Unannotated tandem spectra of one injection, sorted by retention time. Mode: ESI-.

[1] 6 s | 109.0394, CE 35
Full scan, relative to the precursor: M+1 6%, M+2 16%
strong (>30%): 53.450 71.939

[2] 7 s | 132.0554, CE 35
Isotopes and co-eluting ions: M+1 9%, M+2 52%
strong (>30%): 115.919
medium (5-30%): 83.182
weak (<5%): 55.460 63.374 65.409 81.069

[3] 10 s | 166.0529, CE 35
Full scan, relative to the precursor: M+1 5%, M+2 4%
strong (>30%): 79.956 166.053
weak (<5%): 80.964

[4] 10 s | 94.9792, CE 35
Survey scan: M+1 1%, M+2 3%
strong (>30%): 76.969 94.979

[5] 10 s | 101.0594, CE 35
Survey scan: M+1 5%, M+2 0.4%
strong (>30%): 101.059
weak (<5%): 56.994 89.120

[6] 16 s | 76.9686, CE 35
strong (>30%): 76.969
weak (<5%): 59.966

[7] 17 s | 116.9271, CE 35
strong (>30%): 116.927
medium (5-30%): 73.028 99.924
weak (<5%): 56.906 60.992 87.863 94.053 96.114 99.007 102.135

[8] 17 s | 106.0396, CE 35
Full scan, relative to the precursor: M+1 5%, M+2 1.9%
strong (>30%): 106.040
medium (5-30%): 64.018 65.013
weak (<5%): 54.006

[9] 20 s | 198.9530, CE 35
strong (>30%): 198.953
medium (5-30%): 59.958 65.912 93.070 115.019 128.995 155.070 180.943

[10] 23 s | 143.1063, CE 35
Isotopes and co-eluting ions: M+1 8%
strong (>30%): 143.106
medium (5-30%): 99.044 100.925
weak (<5%): 71.926 113.986 119.139

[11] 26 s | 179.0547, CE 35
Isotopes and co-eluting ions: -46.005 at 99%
strong (>30%): 51.880 54.154 56.287 62.650 71.305 82.367 91.419 98.741 113.703 120.036 128.091 149.687 161.045

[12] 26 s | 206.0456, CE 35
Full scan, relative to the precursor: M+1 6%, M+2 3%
strong (>30%): 166.053
medium (5-30%): 79.956

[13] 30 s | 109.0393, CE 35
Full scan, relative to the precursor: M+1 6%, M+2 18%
strong (>30%): 50.713 50.715 52.859 53.187 62.785 73.738 73.812 77.628 79.418 95.379 96.982

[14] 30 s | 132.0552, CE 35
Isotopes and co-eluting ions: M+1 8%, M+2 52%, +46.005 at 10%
strong (>30%): 115.919
medium (5-30%): 68.994
weak (<5%): 76.027 96.028

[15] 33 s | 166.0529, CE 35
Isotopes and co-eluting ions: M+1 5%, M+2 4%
strong (>30%): 79.956 166.053
weak (<5%): 80.964

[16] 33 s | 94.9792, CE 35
strong (>30%): 76.969 94.979

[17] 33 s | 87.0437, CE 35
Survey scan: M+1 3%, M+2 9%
strong (>30%): 87.044
weak (<5%): 61.581

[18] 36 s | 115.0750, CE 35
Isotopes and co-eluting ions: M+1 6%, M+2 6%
strong (>30%): 115.075
medium (5-30%): 71.012 71.049
weak (<5%): 53.009 59.083

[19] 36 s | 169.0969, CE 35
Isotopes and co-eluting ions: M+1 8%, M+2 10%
strong (>30%): 169.097
medium (5-30%): 71.012 125.096
weak (<5%): 52.932 58.945 68.013 82.028 140.071

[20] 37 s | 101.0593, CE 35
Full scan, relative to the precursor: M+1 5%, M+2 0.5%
strong (>30%): 101.059
weak (<5%): 53.936 56.994 60.992

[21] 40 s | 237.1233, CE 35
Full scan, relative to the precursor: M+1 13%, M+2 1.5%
strong (>30%): 237.124
medium (5-30%): 193.134
weak (<5%): 127.039 215.215

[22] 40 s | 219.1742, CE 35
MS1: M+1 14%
strong (>30%): 219.174
weak (<5%): 87.093 179.866 185.924

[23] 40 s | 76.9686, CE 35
strong (>30%): 76.969
weak (<5%): 59.966

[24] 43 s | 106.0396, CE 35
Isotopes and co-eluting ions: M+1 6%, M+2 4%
strong (>30%): 106.040
medium (5-30%): 64.018 65.013
weak (<5%): 52.967 74.954

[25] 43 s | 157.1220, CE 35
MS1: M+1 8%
strong (>30%): 157.122
medium (5-30%): 113.059
weak (<5%): 69.996 101.103 134.972

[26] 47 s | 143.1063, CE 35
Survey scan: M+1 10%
strong (>30%): 143.106
medium (5-30%): 99.044 100.924
weak (<5%): 67.090

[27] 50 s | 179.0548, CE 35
strong (>30%): 52.347 53.614 56.244 61.587 64.723 88.086 91.184 101.023 146.771 179.055

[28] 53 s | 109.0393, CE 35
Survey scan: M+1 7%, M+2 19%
strong (>30%): 63.772 64.747 78.230 83.049 95.035 105.933

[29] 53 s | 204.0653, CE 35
strong (>30%): 166.053
medium (5-30%): 79.956

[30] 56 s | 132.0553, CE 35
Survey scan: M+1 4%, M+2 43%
strong (>30%): 115.919
medium (5-30%): 128.510
weak (<5%): 52.090 53.078 54.475 70.429 75.472 101.338

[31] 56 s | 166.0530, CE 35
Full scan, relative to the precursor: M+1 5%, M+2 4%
strong (>30%): 79.956 166.053
weak (<5%): 80.964

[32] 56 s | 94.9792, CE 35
strong (>30%): 76.969 94.979

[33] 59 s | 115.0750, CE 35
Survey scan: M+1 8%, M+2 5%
strong (>30%): 115.075
medium (5-30%): 71.012 71.049
weak (<5%): 57.995 59.018 65.964 109.956

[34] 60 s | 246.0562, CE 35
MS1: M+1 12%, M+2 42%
strong (>30%): 166.053 196.064
medium (5-30%): 73.880 85.109 164.146 164.196

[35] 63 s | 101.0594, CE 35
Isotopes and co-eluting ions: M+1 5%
strong (>30%): 101.059
weak (<5%): 55.964 56.994 60.992 88.896

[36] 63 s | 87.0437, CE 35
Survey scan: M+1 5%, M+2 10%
strong (>30%): 87.044
medium (5-30%): 57.127
weak (<5%): 83.492

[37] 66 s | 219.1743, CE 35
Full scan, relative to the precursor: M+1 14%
strong (>30%): 219.174
weak (<5%): 59.074 161.061 171.977 204.959

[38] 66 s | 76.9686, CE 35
strong (>30%): 76.969
weak (<5%): 59.966

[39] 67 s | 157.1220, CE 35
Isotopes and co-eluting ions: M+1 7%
strong (>30%): 157.122
medium (5-30%): 113.059
weak (<5%): 123.997 134.971

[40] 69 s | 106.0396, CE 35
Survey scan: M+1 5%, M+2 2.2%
strong (>30%): 106.040
medium (5-30%): 64.018 65.013
weak (<5%): 75.032

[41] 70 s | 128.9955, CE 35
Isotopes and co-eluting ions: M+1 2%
strong (>30%): 58.992 68.994 128.996
medium (5-30%): 85.028
weak (<5%): 111.044

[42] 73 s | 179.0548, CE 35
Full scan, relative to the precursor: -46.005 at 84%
strong (>30%): 91.083 120.111 145.166 179.056

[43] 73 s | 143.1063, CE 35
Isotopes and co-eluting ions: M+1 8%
strong (>30%): 143.106
medium (5-30%): 99.044 100.925
weak (<5%): 99.924

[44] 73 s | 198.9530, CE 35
strong (>30%): 180.942 198.953
medium (5-30%): 63.004 72.920 109.065 111.080 128.995 155.070

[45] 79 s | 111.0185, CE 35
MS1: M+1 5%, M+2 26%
strong (>30%): 111.019
medium (5-30%): 50.800 56.606 60.470 73.109 81.179 83.048 84.554

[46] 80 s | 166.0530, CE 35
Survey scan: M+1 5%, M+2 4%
strong (>30%): 79.956 166.053
weak (<5%): 80.964

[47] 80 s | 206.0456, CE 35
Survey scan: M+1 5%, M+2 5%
strong (>30%): 166.053
medium (5-30%): 79.956
weak (<5%): 68.119

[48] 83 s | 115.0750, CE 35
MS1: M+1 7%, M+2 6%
strong (>30%): 71.012 115.075
medium (5-30%): 71.049 93.094
weak (<5%): 74.098

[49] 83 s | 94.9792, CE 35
strong (>30%): 76.969 94.979

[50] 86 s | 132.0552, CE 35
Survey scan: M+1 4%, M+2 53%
strong (>30%): 115.919
medium (5-30%): 75.464 106.039
weak (<5%): 52.320 57.768 71.220 100.656 102.371

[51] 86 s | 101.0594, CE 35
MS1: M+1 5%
strong (>30%): 101.059
weak (<5%): 50.962 56.994 60.945 60.992

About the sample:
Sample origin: Mus musculus
Instrument: Thermo Q Exactive Orbitrap
Study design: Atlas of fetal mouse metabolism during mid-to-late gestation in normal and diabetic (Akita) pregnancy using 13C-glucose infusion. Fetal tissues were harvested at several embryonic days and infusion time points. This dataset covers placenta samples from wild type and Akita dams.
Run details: method: HILIC, polarity switching, 13C-glucose tracing; material: placenta; genotype: wild type; chromatography: HILIC; SeQuant ZIC-HILIC (150 x 2.1mm,5um)
Title: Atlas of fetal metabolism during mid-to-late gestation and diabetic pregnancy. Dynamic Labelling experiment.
